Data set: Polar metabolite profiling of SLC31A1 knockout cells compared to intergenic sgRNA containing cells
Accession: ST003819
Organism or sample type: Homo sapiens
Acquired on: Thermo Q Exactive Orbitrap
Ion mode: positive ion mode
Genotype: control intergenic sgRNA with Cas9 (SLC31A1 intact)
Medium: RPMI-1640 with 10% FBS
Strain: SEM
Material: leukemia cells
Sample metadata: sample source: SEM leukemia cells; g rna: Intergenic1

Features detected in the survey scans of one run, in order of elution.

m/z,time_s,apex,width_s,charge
212.127,654,1.1e5,21,-
617.696,655,7.4e5,16,-
260.196,655,2.3e5,13,-
711.862,655,1.8e5,12,-
707.081,655,1.2e5,12,-
618.448,656,6.1e5,23,-
824.095,656,2.0e5,28,-
710.033,657,6.9e5,9,1
823.761,657,4.2e5,29,-
273.071,657,2.0e5,15,-
283.042,657,1.6e5,12,-
729.964,657,1.5e5,13,-
389.130,657,1.3e5,10,-
322.076,657,1.3e5,16,-
567.969,659,3.3e5,13,-
213.094,659,3.3e5,131,-
201.050,659,2.9e5,13,-
212.012,659,2.1e5,20,-
823.259,659,1.6e5,26,3
988.511,659,1.6e5,19,-
712.363,659,1.2e5,17,-
706.510,660,7.8e5,30,-
212.106,660,4.3e5,79,-
222.040,660,3.8e5,9,-
712.077,660,3.0e5,21,-
766.697,660,2.4e5,22,-
627.947,660,2.3e5,17,1
707.981,660,1.9e5,15,-
318.093,660,1.9e5,12,-
824.261,660,1.5e5,15,-
212.179,660,1.4e5,10,-
212.112,660,1.4e5,47,-
212.084,661,4.7e5,136,-
618.573,661,2.5e5,23,-
406.097,661,2.4e5,13,-
212.081,661,2.3e5,27,-
766.929,661,2.1e5,15,-
830.506,661,1.8e5,26,-
234.061,661,1.5e5,49,-
711.791,661,1.3e5,15,-
214.034,661,1.1e5,21,-
706.653,662,5.0e5,20,-
551.952,662,3.2e5,17,1
712.006,662,3.0e5,15,-
766.620,662,2.5e5,23,-
711.934,662,2.2e5,16,-
206.113,662,1.5e5,33,-
273.037,662,1.3e5,13,-
348.070,663,1.1e6,21,1
705.794,663,5.0e5,22,-
546.998,663,1.9e5,17,-
766.776,663,1.6e5,38,-
428.036,664,5.3e5,23,1
549.399,664,1.2e5,15,-
988.110,664,1.1e5,16,-
154.097,666,2.0e5,37,-
249.060,667,6.2e5,10,-
329.097,667,3.8e5,10,1
426.047,667,1.5e5,15,-
767.006,667,1.3e5,21,-
824.261,667,1.3e5,12,-
712.292,667,1.2e5,5,-
245.026,668,3.0e5,10,-
307.077,668,2.1e5,23,-
240.071,668,1.7e5,9,-
271.042,668,1.5e5,12,-
185.044,668,1.4e5,19,-
243.061,668,1.3e5,27,-
342.102,668,1.3e5,14,-
250.032,668,1.2e5,8,-
428.075,668,1.2e5,9,-
231.061,669,6.0e5,12,-
219.050,669,3.1e5,10,-
231.050,669,1.4e5,14,-
240.050,669,1.4e5,34,-
155.034,669,1.3e5,22,-
767.082,669,1.2e5,9,-
167.034,669,1.2e5,74,-
314.108,670,4.0e5,14,-
737.993,670,3.0e5,14,1
335.058,670,2.6e5,13,-
766.852,670,2.0e5,24,-
759.973,670,1.5e5,13,-
203.055,670,1.3e5,30,-
306.081,670,1.3e5,60,-
611.024,670,1.2e5,9,-
302.087,670,1.1e5,57,-
278.087,671,3.2e5,15,-
164.128,671,2.8e5,37,-
286.055,671,1.3e5,19,-
584.088,673,5.6e5,13,1
422.035,673,3.1e5,13,-
712.148,673,2.0e5,13,-
212.015,673,1.4e5,19,-
201.039,673,1.2e5,19,-
259.056,673,1.1e5,15,-
365.082,674,6.7e5,14,1
589.044,674,3.1e5,12,-
319.063,674,2.6e5,15,-
383.217,674,2.3e5,277,-
426.990,674,1.3e5,14,-
204.050,674,1.2e5,13,-
420.331,674,1.1e5,193,-
282.081,674,1.1e5,24,-
181.008,675,4.6e5,42,-
369.100,675,2.6e5,10,-
246.985,675,2.6e5,19,-
165.051,675,2.5e5,28,-
703.645,675,1.4e5,16,-
200.040,675,1.4e5,15,-
461.001,675,1.2e5,15,-
291.082,676,6.5e5,12,1
252.992,676,3.8e5,19,-
193.133,676,3.3e5,297,-
226.055,676,3.2e5,12,-
191.066,676,2.1e5,14,-
222.061,676,1.2e5,13,-
78.880,676,1.1e5,12,-
710.934,677,1.4e5,21,-
78.896,677,1.3e5,13,-
171.029,677,1.2e5,12,-
482.997,677,1.2e5,21,-
831.751,678,1.5e5,26,-
246.109,678,1.3e5,28,-
701.782,678,1.1e5,22,-
212.087,680,5.1e5,90,-
828.756,680,4.3e5,29,-
621.818,680,3.9e5,27,-
289.054,680,2.3e5,10,-
766.774,680,2.2e5,6,-
710.791,680,2.0e5,29,-
129.018,680,1.7e5,17,-
280.066,681,2.5e5,16,-
302.048,681,1.5e5,14,-
303.047,681,1.1e5,8,-
709.646,682,1.2e6,29,1
993.905,682,2.5e5,27,-
319.113,682,2.3e5,12,-
233.124,682,1.4e5,12,-
78.865,682,1.3e5,31,-
308.097,683,3.5e5,16,-
621.693,684,8.3e5,31,-
828.589,684,7.8e5,29,-
297.060,684,3.2e5,14,-
621.943,684,2.3e5,37,-
78.896,684,1.5e5,7,-
994.106,684,1.3e5,30,-
78.912,684,1.2e5,31,-
159.040,685,6.4e5,9,-
247.056,685,4.9e5,12,-
88.039,685,4.0e5,10,-
993.304,685,2.5e5,21,-
215.006,685,2.3e5,10,-
156.027,685,1.9e5,9,-
78.881,685,1.7e5,26,-
116.034,685,1.3e5,10,-
312.092,685,1.3e5,54,-
827.921,687,1.1e6,34,3
289.044,687,7.2e5,9,-
827.753,687,5.1e5,33,-
621.066,687,5.0e5,29,1
249.052,687,3.2e5,9,-
175.144,687,3.0e5,14,-
280.043,687,1.8e5,10,-
621.192,688,1.1e6,35,-
375.114,688,3.2e5,10,-
828.922,688,2.0e5,31,-
993.103,688,1.3e5,34,-
712.220,688,1.1e5,27,-
343.053,689,1.1e6,12,1
434.105,689,8.1e5,12,1
362.119,689,4.6e5,10,1
248.076,689,4.0e5,13,-
317.047,689,3.9e5,14,-
287.087,689,2.6e5,12,-
408.161,689,2.3e5,12,-
431.102,689,2.2e5,10,-
631.169,689,1.8e5,7,-
538.167,689,1.6e5,9,-
456.087,689,1.1e5,9,-
290.050,690,3.0e5,15,-
993.705,690,3.0e5,31,-
277.066,690,2.9e5,12,-
307.066,690,1.3e5,13,-
212.175,690,1.2e5,9,-
710.505,691,1.0e6,33,-
365.069,691,3.9e5,12,-
993.504,691,3.5e5,19,-
484.276,691,2.0e5,15,-
475.203,691,1.7e5,10,-
144.102,691,1.6e5,53,-
381.042,691,1.5e5,9,-
95.060,692,3.1e5,33,-
360.113,692,1.6e5,13,-
236.124,692,1.3e5,19,-
124.041,692,1.1e5,23,-
711.075,694,1.2e5,15,-
161.128,695,1.1e5,42,-
290.145,698,2.0e5,12,-
260.040,699,4.8e5,11,-
746.097,699,1.9e5,13,1
181.013,699,1.5e5,9,-
259.045,699,1.1e5,25,-
323.069,701,1.1e5,12,-
288.071,702,5.2e5,12,1
299.037,702,1.4e5,13,-
180.087,703,4.3e5,213,-
123.055,703,3.0e5,70,-
149.060,704,1.4e5,485,-
409.095,704,1.2e5,11,-
225.050,705,1.3e5,15,-
310.053,705,1.2e5,11,-
235.080,706,2.0e5,34,-
345.051,706,1.4e5,12,-
146.165,708,4.4e5,26,-
72.081,708,1.3e5,25,-
211.037,708,1.1e5,9,-
250.051,709,6.3e5,36,-
157.170,709,4.4e5,75,1
261.121,709,3.3e5,34,-
191.139,710,1.2e5,21,-
304.023,710,1.2e5,16,-
243.965,711,2.1e5,14,-
245.026,711,1.9e5,11,-
124.041,711,1.1e5,13,-
333.042,712,1.3e5,22,-
309.165,713,2.9e5,19,-
238.038,713,1.6e5,8,-
287.037,715,1.9e5,12,-
174.998,715,1.4e5,11,-
243.011,716,1.5e5,11,-
259.092,717,1.7e5,14,-
364.098,717,1.2e5,13,-
359.058,717,1.1e5,18,-
220.092,717,1.1e5,11,-
310.086,718,1.1e6,12,2
619.165,718,1.1e6,12,1
277.102,718,4.2e5,13,-
613.157,718,2.9e5,13,1
184.108,718,1.9e5,62,-
282.081,718,1.2e5,12,-
290.050,719,1.1e6,12,1
264.071,719,6.8e5,11,1
247.045,719,3.2e5,11,-
248.076,719,2.7e5,11,-
680.478,719,1.9e5,175,-
289.066,719,1.8e5,12,-
212.176,719,1.6e5,40,-
171.029,719,1.6e5,11,-
347.071,719,1.1e5,12,-
141.051,719,1.1e5,43,-
313.175,720,3.1e5,212,-
354.102,720,1.4e5,9,-
124.041,720,1.3e5,14,-
123.040,722,1.1e6,368,1
217.045,722,8.0e5,11,1
322.076,722,7.4e5,12,1
164.067,722,7.1e5,385,-
195.025,722,4.4e5,12,-
338.341,722,1.5e5,87,-
523.971,723,2.2e5,15,1
175.024,723,1.6e5,12,-
528.925,723,1.6e5,13,1
82.014,723,1.5e5,25,-
502.002,724,6.8e5,14,1
506.943,724,6.8e5,15,1
547.972,724,5.8e5,14,1
210.061,724,4.3e5,9,-
212.105,724,3.3e5,43,-
193.034,724,2.1e5,9,-
220.133,724,1.6e5,453,-
236.051,724,1.6e5,13,-
166.065,724,1.4e5,27,-
712.149,724,1.1e5,9,-
444.031,725,2.1e5,21,-
506.959,725,1.8e5,12,-
240.142,726,3.3e5,199,-
263.087,727,8.1e5,12,1
250.988,727,2.1e5,318,-
245.077,729,5.5e5,12,-
249.072,729,2.9e5,12,-
374.974,729,1.3e5,23,-
243.011,731,3.3e5,9,-
212.106,731,3.0e5,67,-
183.029,732,5.3e5,15,1
333.021,732,4.0e5,15,1
212.056,732,2.6e5,13,-
398.128,732,1.3e5,13,-
312.092,733,5.8e5,15,1
129.018,733,2.1e5,15,-
194.045,733,2.0e5,14,-
142.938,733,1.4e5,11,-
212.109,733,1.3e5,48,-
164.920,733,1.3e5,9,-
416.065,733,1.2e5,11,-
277.055,734,3.5e5,16,-
190.050,736,1.4e5,457,-
234.185,737,1.3e5,460,-
294.081,738,2.0e5,28,-
377.068,739,1.3e5,18,-
189.160,740,8.8e5,14,1
245.026,740,1.3e5,11,-
286.053,740,1.2e5,12,-
483.991,742,8.2e5,14,1
230.990,742,2.2e5,12,-
297.056,742,2.1e5,13,-
256.042,742,1.5e5,13,-
231.011,742,1.5e5,21,-
256.030,742,1.4e5,14,-
236.998,742,1.3e5,14,-
505.959,743,4.2e5,15,-
160.076,743,2.3e5,64,-
527.941,743,1.2e5,14,1
364.202,743,1.1e5,15,2
546.987,744,1.3e5,14,-
369.249,745,2.5e5,21,-
185.128,745,2.1e5,20,-
112.050,746,5.0e5,19,-
235.092,747,4.4e5,27,1
212.087,750,3.4e5,59,-
384.076,751,1.5e5,13,-
142.086,751,1.2e5,127,-
389.032,753,3.0e5,14,1
194.118,754,5.2e5,450,-
212.014,754,1.2e5,55,-
200.103,754,1.1e5,38,-
306.093,758,6.2e5,9,1
344.048,758,2.7e5,11,-
263.087,758,2.5e5,12,-
228.196,759,4.9e5,478,-
115.087,764,4.0e5,18,-
988.585,764,1.4e5,14,-
988.526,765,2.1e5,7,-
988.703,765,1.6e5,25,-
988.645,765,1.6e5,16,-
302.989,766,1.6e5,45,-
320.001,767,1.9e5,38,-
988.410,767,1.3e5,15,-
424.101,769,1.8e5,11,-
988.466,769,1.5e5,11,-
316.188,770,1.2e5,107,-
243.157,771,1.2e5,19,-
345.050,772,3.3e5,36,1
483.972,773,3.1e5,27,-
284.991,773,3.1e5,29,-
304.023,773,3.0e5,40,1
499.949,773,1.2e5,27,-
243.965,774,7.8e5,34,1
259.939,774,1.3e5,35,-
464.940,776,1.9e5,31,-
247.166,777,4.1e5,231,-
988.821,777,1.2e5,22,-
144.102,778,1.1e6,20,-
988.526,778,1.8e5,12,-
277.094,778,1.3e5,110,-
261.121,779,5.7e5,109,-
523.998,781,7.9e5,15,1
586.993,781,2.0e5,17,1
563.977,781,1.9e5,15,1
250.051,783,1.0e6,76,1
545.964,783,2.7e5,17,1
567.946,784,1.1e5,15,-
988.762,785,1.3e5,11,-
147.080,785,1.1e5,128,-
152.056,786,1.4e5,24,-
213.000,786,1.3e5,11,-
988.881,787,1.2e5,18,-
988.467,789,1.6e5,8,-
933.777,790,1.5e5,8,-
236.077,790,1.3e5,31,-
405.027,793,1.1e5,12,-
219.097,793,1.1e5,26,-
988.704,803,1.4e5,11,-
714.975,803,1.1e5,44,-
714.474,808,1.7e5,5,3
988.470,808,1.2e5,10,-
216.632,810,2.7e5,19,-
714.725,811,2.3e5,24,-
124.041,814,1.1e5,8,-
714.891,815,1.9e5,13,-
193.095,815,1.5e5,44,-
254.995,816,1.1e5,19,-
714.557,818,1.8e5,19,-
710.076,818,1.1e5,7,-
714.473,821,1.6e5,17,-
405.199,823,1.5e5,107,-
218.186,824,4.0e5,71,-
714.641,824,2.6e5,14,-
129.102,824,1.2e5,18,-
84.081,826,2.3e5,17,-
779.698,826,1.6e5,31,-
779.425,826,1.3e5,11,-
779.608,826,1.2e5,12,-
136.100,827,4.1e5,17,-
90.094,828,5.5e5,18,-
154.124,828,5.2e5,19,-
212.087,828,2.3e5,49,-
154.130,828,1.3e5,18,-
135.088,828,1.2e5,23,-
385.072,829,2.2e5,12,1
